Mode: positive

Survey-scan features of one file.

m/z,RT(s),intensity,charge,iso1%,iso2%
147.080,56,4.9e5,1,20,75
223.118,56,4.8e5,-,-,-
348.070,58,9.3e6,1,11,-
118.086,58,8.2e6,1,6,-
308.091,58,7.0e6,1,11,5
138.055,58,6.4e6,1,13,-
244.093,58,3.5e6,1,10,-
134.045,58,1.8e6,1,5,74
163.060,58,1.5e6,1,8,-
119.016,58,1.5e6,-,-,-
112.051,58,1.4e6,-,-,-
256.082,58,1.2e6,-,-,-
386.026,58,1.2e6,-,-,-
361.053,58,8.7e5,1,13,-
127.039,58,8.1e5,1,7,-
189.123,58,7.9e5,-,-,-
162.076,58,7.5e5,-,-,-
351.069,58,5.5e5,-,-,-
346.047,58,5.2e5,-,-,-
282.120,58,5.0e5,-,-,-
298.150,58,4.9e5,-,-,-
147.076,59,4.7e7,1,0,-
104.071,59,3.3e6,-,-,-
235.180,59,1.4e6,-,-,-
148.060,60,4.0e7,1,0,1
130.050,60,1.6e7,-,-,-
573.107,60,8.3e5,1,21,8
106.050,60,7.0e5,-,-,-
411.054,60,5.4e5,-,-,-
147.076,61,4.3e7,1,5,-
230.990,61,3.1e7,1,7,7
423.017,61,2.2e6,1,13,8
460.973,61,1.9e6,1,13,15
102.091,61,1.2e6,-,-,-
340.087,61,8.7e5,1,12,-
268.946,61,8.7e5,1,5,13
130.050,63,1.2e7,-,-,-
121.122,63,2.6e6,-,-,-
104.071,63,2.1e6,-,-,-
103.112,65,1.4e6,-,-,-
